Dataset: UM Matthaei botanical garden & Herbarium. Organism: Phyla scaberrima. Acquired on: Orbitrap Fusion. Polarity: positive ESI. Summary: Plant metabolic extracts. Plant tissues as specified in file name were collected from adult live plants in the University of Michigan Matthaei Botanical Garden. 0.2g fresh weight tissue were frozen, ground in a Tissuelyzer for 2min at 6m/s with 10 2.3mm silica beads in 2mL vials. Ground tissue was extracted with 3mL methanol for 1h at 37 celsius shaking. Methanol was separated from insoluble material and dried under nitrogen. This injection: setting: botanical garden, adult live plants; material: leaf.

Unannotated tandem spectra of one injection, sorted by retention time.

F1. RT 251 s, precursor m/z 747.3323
747.3372(999)
341.1856(240)
249.1120(219)
250.1155(116)
729.3214(92)
503.2398(72)
711.3147(32)
387.1935(26)
511.1309(24)
423.1553(22)
323.1758(18)
385.2124(16)
347.0954(15)
267.1248(14)
249.1362(13)
139.0396(13)
234.1199(12)
585.2823(11)
591.2952(11)
567.2762(11)
252.1324(10)
233.1173(9)
85.0293(9)
299.1453(8)
97.9512(7)
201.0370(6)
116.8523(6)
100.0241(6)

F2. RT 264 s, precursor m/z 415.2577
415.2619(999)
383.1965(289)
341.1858(206)
383.1464(9)

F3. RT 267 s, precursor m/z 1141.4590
575.2231(999)
413.1703(871)
396.1439(440)
343.1287(290)
188.0705(271)
558.1968(271)
395.1599(268)
381.1440(215)
311.1030(158)
340.1541(157)
165.0546(121)
335.1388(105)
378.1333(102)
322.1434(96)
231.1127(88)
144.0808(83)
363.1335(74)
308.1279(72)
293.1281(50)
215.0813(48)
364.1178(42)
130.0652(41)
214.0862(39)
139.0389(34)
217.0973(32)
290.1178(31)
238.0861(30)
200.0707(30)

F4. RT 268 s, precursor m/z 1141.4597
575.2231(999)
413.1703(759)
396.1441(372)
343.1284(262)
395.1605(251)
558.1973(234)
381.1447(198)
188.0705(194)
340.1544(141)
311.1024(132)
335.1393(93)
231.1124(92)
378.1331(91)
165.0544(85)
144.0810(84)
322.1440(74)
293.1286(58)
363.1342(55)
308.1278(54)
364.1178(51)
217.0967(36)
318.1125(35)
215.0820(34)
346.1057(33)
130.0652(30)
200.0715(26)
325.1163(25)
139.0388(25)

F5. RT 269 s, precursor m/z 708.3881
355.2014(999)
354.1936(521)
194.1176(110)
281.1649(98)
173.0835(67)
174.0914(37)
121.0887(29)

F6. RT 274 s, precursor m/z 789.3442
789.3416(999)
383.1963(737)
771.3336(190)
323.1757(135)
711.3143(113)
545.2497(95)
753.3191(76)
485.2263(30)
413.2037(19)

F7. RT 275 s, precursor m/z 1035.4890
514.2071(999)
531.2335(966)
352.1541(186)
334.1435(128)
340.1541(113)
369.1807(96)
144.0807(69)
322.1434(53)
351.1702(36)
282.1119(34)
320.1278(33)
165.0544(32)
308.1275(31)
283.1195(22)

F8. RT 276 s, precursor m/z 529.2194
529.2139(999)
367.1649(456)
297.1231(152)
265.0969(130)
248.0705(73)
349.1548(61)
165.0544(56)
335.1385(50)
171.0916(38)
272.1068(30)
300.0991(24)
185.1062(18)
318.1111(17)
347.1593(15)
85.0288(13)
332.1258(11)
247.1201(10)

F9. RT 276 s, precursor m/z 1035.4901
531.2336(999)
514.2072(979)
352.1540(160)
334.1430(110)
340.1538(101)
369.1806(95)
144.0808(64)
322.1434(44)
308.1292(31)
282.1133(28)
351.1696(27)
320.1289(25)
165.0545(25)
283.1197(23)

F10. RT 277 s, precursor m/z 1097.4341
531.2334(999)
514.2070(796)
352.1542(112)
340.1544(80)
369.1806(77)
334.1428(69)
322.1437(35)
144.0806(33)
351.1695(23)
320.1275(21)

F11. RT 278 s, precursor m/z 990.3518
514.2070(999)
531.2335(979)
352.1538(171)
334.1431(130)
369.1808(116)
340.1539(108)
144.0808(76)
322.1434(50)
320.1267(37)
282.1118(35)
351.1695(31)
165.0546(30)
308.1277(30)
283.1184(23)
302.1176(22)

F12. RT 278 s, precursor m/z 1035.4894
531.2336(999)
514.2072(971)
352.1539(170)
340.1545(117)
334.1440(100)
369.1805(84)
144.0808(65)
322.1428(41)
165.0547(33)
282.1125(33)
502.2039(29)
308.1289(28)
351.1713(24)
320.1286(20)

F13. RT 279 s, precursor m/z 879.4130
514.2065(999)
531.2332(921)
352.1544(161)
369.1805(122)
334.1438(94)
340.1534(88)
144.0811(81)
351.1709(54)
302.1176(47)
322.1458(42)
320.1284(42)
282.1141(39)
165.0545(39)
308.1274(37)
745.8769(33)
283.1223(29)
631.3404(27)
355.2014(27)
299.1400(27)
251.0928(25)
422.3136(24)
233.0115(24)
97.0286(23)
216.9762(23)
626.9423(22)
131.0859(22)

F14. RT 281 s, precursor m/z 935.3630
529.2179(999)
367.1650(490)
547.2278(375)
297.1237(148)
383.1962(134)
385.1691(130)
265.1330(121)
384.1989(103)
165.0547(98)
265.0972(97)
160.0756(73)
335.1373(66)
353.1491(50)
283.1069(44)
349.1544(36)
107.0494(36)
547.3080(24)
144.0808(24)
203.1174(23)
547.1434(20)

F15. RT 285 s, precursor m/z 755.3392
207.0650(999)
755.3364(991)
337.1909(445)
305.1648(199)
294.1488(163)
175.0390(122)
263.1298(105)
399.1895(83)
365.1851(79)
369.1178(64)
260.1086(61)
208.0751(55)
234.1281(49)
122.0961(39)
277.0689(38)
179.0707(35)
264.1657(33)
258.1118(33)
333.1608(32)
710.0815(31)
195.1283(31)
197.8288(30)
82.8676(30)

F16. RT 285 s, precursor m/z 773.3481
773.3477(999)
207.0651(531)
208.0689(221)
353.1863(130)
383.1959(115)
370.1214(55)
611.3014(55)
411.2282(49)
413.2078(47)
369.1183(44)
541.2505(37)
179.0706(30)
175.0392(25)
351.2064(22)
139.0387(20)
549.1003(17)
70.9958(15)

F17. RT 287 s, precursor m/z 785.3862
785.3865(999)
711.3105(137)
413.2065(113)
381.1818(91)
490.6975(51)
550.1229(45)
549.2604(43)
545.2883(42)
92.0730(39)
98.0202(37)
67.9480(34)

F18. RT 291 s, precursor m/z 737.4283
737.4264(999)
425.2433(170)
663.3526(152)
369.1803(127)
365.1863(110)
323.1743(83)
325.1920(43)
341.1857(37)
305.1645(36)
637.3392(33)
399.2642(33)
351.1694(30)
645.3431(29)
383.1981(20)
397.2484(17)
522.2684(15)
339.1703(15)
174.0914(15)
202.9812(13)
138.9190(12)
72.1028(11)

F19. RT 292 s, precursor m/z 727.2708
727.2703(999)
383.1966(359)
677.2365(289)
565.2173(270)
222.1132(266)
356.1148(262)
183.0292(221)
174.0917(212)
515.1804(206)
216.1029(112)
535.1504(94)
399.1183(91)
351.1706(81)
338.0990(79)
681.2060(73)
130.9372(62)
649.2903(59)
343.7380(56)
259.9443(54)
51.9829(44)
56.0781(40)

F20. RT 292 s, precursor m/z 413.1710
413.1679(999)
381.1429(538)
349.1180(113)
263.0814(109)
295.1079(58)
381.1818(54)
337.1180(40)
337.1549(30)
182.0836(28)
369.1440(27)
321.1241(18)
303.1497(17)
183.0916(15)
307.1065(15)
332.1159(13)
367.1252(12)
321.1598(12)
319.1079(12)
335.1731(11)

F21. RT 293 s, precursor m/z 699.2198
699.2145(999)
318.1362(341)
346.1308(309)
317.1287(261)
653.2120(116)
332.1142(54)
345.1207(54)
525.1652(53)
303.1115(46)
383.1869(34)
382.1831(31)
252.1216(30)
507.1505(27)
163.0384(23)
681.2053(22)
323.1627(22)
251.1203(20)
315.1129(19)
339.1636(18)
640.5215(18)
679.7535(18)
140.0701(16)
203.1543(14)
68.0004(13)

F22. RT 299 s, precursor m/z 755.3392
755.3416(999)
305.1654(187)
523.2827(178)
254.1390(178)
337.1903(176)
294.1492(150)
263.1301(72)
345.1418(66)
204.0665(64)
224.1278(64)
365.1856(62)
277.1696(53)
319.1288(53)
383.1954(50)
262.1205(46)
234.1277(42)
260.1057(42)
681.3060(37)
258.1113(36)
193.0860(35)
337.1510(34)
236.1274(34)
367.1613(32)
206.0810(29)
453.3312(28)
366.7253(27)
544.5027(27)
375.1886(25)

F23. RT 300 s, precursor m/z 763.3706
381.1804(999)
383.1953(839)
382.1838(312)
329.1142(126)
353.1859(97)
277.1329(41)
366.1933(31)
222.1119(26)
164.0705(23)

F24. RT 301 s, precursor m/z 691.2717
367.1652(999)
691.2700(628)
295.1076(336)
619.2150(90)
296.1154(83)
529.2203(41)
281.0929(22)
605.1995(21)

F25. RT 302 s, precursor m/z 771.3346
771.3318(999)
383.1973(243)
409.2124(183)
139.0388(105)
615.2902(95)
323.1756(90)
609.2795(86)
349.1909(82)
411.1910(41)
195.0659(36)
355.2023(32)
420.9969(29)
394.9440(25)
60.0775(21)

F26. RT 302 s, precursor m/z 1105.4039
1105.4016(999)
749.2912(305)
177.0547(147)
767.3008(107)
559.2438(97)
516.2016(86)
719.2794(36)
706.2456(34)
605.2498(30)
397.1768(22)
724.2653(21)
321.0989(21)
222.1132(21)
562.2068(20)
122.0969(20)
540.1884(16)
731.2839(15)
662.2224(14)
1062.3529(14)
1087.4058(13)
452.1691(12)
717.2675(12)
544.1997(11)
560.2532(11)
1075.4034(11)
566.2089(11)
470.1604(10)
647.2559(10)

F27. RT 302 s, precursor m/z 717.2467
381.1620(999)
717.2368(970)
555.2149(950)
163.0388(794)
224.1068(687)
353.1672(301)
309.1600(248)
319.1434(195)
337.1544(194)
537.2043(146)
335.1405(138)
527.2231(129)
278.1190(120)
306.1140(83)
671.2256(81)
395.1975(77)
200.0713(68)
699.2293(65)
383.1965(57)
250.1240(54)
277.1347(52)
380.1672(46)
291.1495(44)
519.1973(41)
543.1803(40)
589.1614(40)
221.1561(39)
248.2097(38)

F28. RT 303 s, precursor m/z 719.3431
323.1752(999)
397.1752(958)
291.1490(262)
379.1648(105)
319.1438(56)
274.1226(35)
397.2268(25)

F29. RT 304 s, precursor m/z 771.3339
771.3322(999)
383.1968(230)
409.2126(128)
609.2792(120)
615.2913(108)
323.1759(103)
139.0390(99)
411.1912(79)
349.1901(77)
531.2440(36)
355.2043(30)
220.1430(28)
401.8140(28)
94.9374(27)
303.7553(25)
90.9685(25)

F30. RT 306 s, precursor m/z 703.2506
703.2483(999)
657.2429(231)
144.0805(167)
685.2338(110)
197.1061(84)
170.0971(80)
529.1981(72)
395.1962(71)
511.1862(58)
349.1562(38)
317.1291(26)
305.1272(26)
510.7823(23)
671.2227(22)
335.1395(20)
335.2021(19)
162.9646(19)
678.3922(17)
639.6255(16)
66.0498(16)
159.0787(16)
176.0785(16)
61.0701(16)
152.8881(15)
202.0869(14)
83.9982(13)
84.0035(13)

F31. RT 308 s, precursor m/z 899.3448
369.1806(999)
207.0651(654)
499.2071(631)
337.1544(445)
899.3428(106)
283.1082(92)
445.1608(87)
175.0390(71)
351.1066(65)
297.1231(65)
531.2354(58)
160.0759(39)
705.2627(33)
369.1204(31)
186.0911(26)
351.1695(22)

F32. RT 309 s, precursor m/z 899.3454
369.1805(999)
207.0650(892)
499.2071(425)
337.1542(350)
899.3384(145)
369.1173(130)
351.1078(69)
705.2645(68)
283.1069(68)
445.1610(62)
175.0389(61)
297.1240(58)
160.0757(49)
531.2332(48)
225.0760(34)
737.2858(29)
747.0792(23)

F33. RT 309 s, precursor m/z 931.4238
931.4223(999)
337.1903(300)
305.1653(232)
294.1496(170)
365.1868(152)
263.1312(120)
258.1136(105)
260.1078(79)
234.1281(78)
277.1699(68)
478.2255(51)
262.1213(51)
181.0872(46)
797.0037(46)
240.1011(45)
522.1583(44)
601.5495(42)
264.1386(41)
277.1333(40)
278.1568(39)
292.1333(38)
356.8561(37)
236.2916(36)
153.0139(34)
237.9575(32)

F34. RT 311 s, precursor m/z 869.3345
369.1806(999)
499.2071(744)
177.0546(663)
337.1544(485)
869.3301(172)
445.1608(106)
283.1067(99)
531.2328(93)
321.0970(67)
297.1250(55)
160.0759(42)
145.0285(41)
339.1067(36)
186.0917(21)
339.1698(20)

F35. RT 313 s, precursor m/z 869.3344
177.0545(999)
369.1806(844)
339.1067(178)
337.1545(171)
675.2552(106)
321.0967(98)
869.3335(84)
195.0649(79)
127.0389(35)
297.1239(27)
69.0341(26)
283.1074(24)
85.0289(23)
499.2057(21)

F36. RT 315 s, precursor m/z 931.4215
931.4214(999)
337.1908(390)
305.1651(293)
294.1484(215)
263.1301(140)
365.1857(102)
234.1279(92)
167.0701(81)
258.1123(68)
262.1213(62)
260.1066(55)
277.1702(51)
208.0760(46)
233.1198(38)
235.1360(30)
181.0873(29)
240.1020(28)
385.1651(25)
333.1599(25)
122.0966(23)
457.2690(19)
248.1430(18)
322.1419(18)
230.1173(18)
279.1248(18)
276.1265(17)
309.1615(16)
170.0971(16)

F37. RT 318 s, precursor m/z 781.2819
207.0651(999)
413.1703(183)
396.1436(129)
188.0704(128)
395.1602(103)
175.0387(99)
351.1071(70)
311.1021(63)
343.1301(60)
378.1331(47)
381.1448(46)
369.1180(44)
165.0545(44)
144.0808(41)
363.1326(39)
399.1912(38)
335.1396(33)
322.1451(33)
231.1123(29)
215.0814(27)
764.2526(26)
338.1395(24)
781.2899(24)
139.0387(23)
340.1545(22)
270.1116(21)

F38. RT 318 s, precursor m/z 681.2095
681.2050(999)
635.2019(698)
579.2750(492)
663.1943(347)
235.1226(328)
507.1552(235)
331.1439(176)
237.1388(154)
649.2827(98)
619.2069(67)
329.1287(66)
208.0970(40)
185.1078(31)
310.2151(30)
104.9042(25)
51.9211(20)

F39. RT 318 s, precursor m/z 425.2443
425.2433(999)
351.1699(191)
384.1992(72)
393.1441(46)
365.1475(21)
335.1758(19)
351.1274(12)
404.1982(8)
324.1780(7)
221.0817(7)
361.1172(7)
144.0807(7)
318.6669(6)
255.9435(5)
169.9321(5)
210.0348(5)

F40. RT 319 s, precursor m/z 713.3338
713.3329(999)
653.3115(758)
331.1438(658)
579.2750(303)
235.1227(264)
329.1283(185)
251.1542(97)
469.2125(69)
237.1383(59)
621.2889(37)
681.3052(34)
496.2179(31)
649.2811(29)
144.0806(27)
309.1602(24)
471.2253(20)
337.1924(17)
170.0961(17)
223.1221(17)
323.1757(17)

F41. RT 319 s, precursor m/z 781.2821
207.0652(999)
399.1917(211)
413.1697(205)
188.0703(128)
383.1960(120)
395.1606(120)
396.1455(117)
343.1293(78)
351.1052(75)
363.1311(66)
575.9427(64)
764.2562(63)
165.0550(63)
369.1197(57)
159.0377(52)
527.4273(50)
277.8636(49)
162.8526(48)

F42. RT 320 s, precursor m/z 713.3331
713.3333(999)
653.3114(726)
331.1438(627)
579.2753(313)
235.1229(263)
329.1282(172)
251.1542(95)
323.1763(65)
237.1381(59)
469.2108(53)
649.2816(35)
496.2247(34)
144.0808(33)
681.3070(30)
621.2867(30)
373.1173(26)
170.0965(20)
223.1231(16)
471.2258(15)

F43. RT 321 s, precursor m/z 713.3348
713.3331(999)
653.3123(710)
331.1438(636)
579.2753(385)
235.1227(283)
329.1289(177)
251.1547(94)
469.2110(63)
237.1390(55)
681.3089(51)
621.2885(43)
649.2811(33)
144.0805(30)
496.2219(28)
323.1751(27)
471.2277(23)
315.1127(18)
170.0962(16)

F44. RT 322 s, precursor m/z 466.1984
199.0867(999)
268.1179(350)
296.1129(146)
81.0704(92)
171.0918(79)
466.1916(70)
137.1325(41)
133.0496(32)
115.0392(23)

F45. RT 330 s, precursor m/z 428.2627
428.2622(999)
354.1889(137)
353.1847(25)
390.7237(21)
391.2260(13)
396.1264(6)

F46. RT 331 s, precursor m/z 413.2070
413.2044(999)
396.2042(388)
366.1939(184)
307.1801(119)
334.1660(94)
321.1599(85)
310.1436(83)
354.1701(80)
339.1694(71)
322.1440(57)
375.7193(44)
174.0913(40)
293.1643(38)
365.1884(35)
311.1737(34)
198.0900(32)
148.0751(32)
294.1472(28)
124.0754(27)
395.1926(25)
291.1224(24)
395.2336(23)
381.1750(21)
304.1317(21)
376.2192(19)
57.0704(17)
152.0697(17)
278.1158(16)

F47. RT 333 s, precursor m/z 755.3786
395.2327(999)
755.3725(688)
681.3021(290)
339.1707(235)
593.3215(177)
501.2397(96)
339.2082(90)
337.1915(87)
165.0545(85)
177.0545(79)
209.0811(75)
519.2519(73)
309.1604(63)
663.2954(50)
107.0496(42)
251.1277(34)
487.2254(32)
305.1667(32)
139.0393(30)
321.1603(29)
311.1747(29)
417.1798(24)
737.3563(23)
557.3016(22)
526.2047(21)
85.0290(20)

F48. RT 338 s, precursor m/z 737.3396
441.2019(999)
580.2643(334)
383.1237(172)
339.2064(163)
505.1836(129)
353.1129(124)
385.1403(117)
598.2769(111)
474.1633(64)
473.1592(56)
492.1773(52)
581.2693(51)
440.1931(49)
384.1320(41)
351.0996(38)
645.2564(38)
506.1907(37)
524.2036(35)
613.2264(29)
472.1496(26)
409.1765(26)
325.1204(23)
401.1322(22)
460.1922(22)

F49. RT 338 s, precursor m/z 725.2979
579.2752(999)
235.1228(730)
237.1386(405)
331.1432(277)
649.2819(160)
329.1278(156)
681.3037(140)
553.2592(78)
170.0966(36)
547.2481(35)
237.1611(28)
211.1231(26)
249.1394(24)
385.1893(23)
185.1081(22)
331.1778(22)
409.1927(22)
725.3052(21)
534.5694(21)

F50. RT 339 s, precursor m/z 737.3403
441.2016(999)
580.2676(402)
339.2060(371)
383.1232(166)
353.1122(161)
385.1395(115)
581.2745(83)
524.2016(76)
598.2763(72)
406.4013(68)
351.0966(60)
464.8822(57)
204.9576(57)
440.1952(54)
140.0706(53)

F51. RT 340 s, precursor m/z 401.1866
401.1872(999)
309.1363(123)
87.0446(69)
355.1025(57)
185.1074(24)
293.1251(22)
383.1548(21)
330.1093(13)
167.0702(11)
144.0811(9)
384.6736(8)
315.1147(8)
369.1706(8)
350.1616(8)
71.0498(7)
199.0865(5)
368.1205(5)
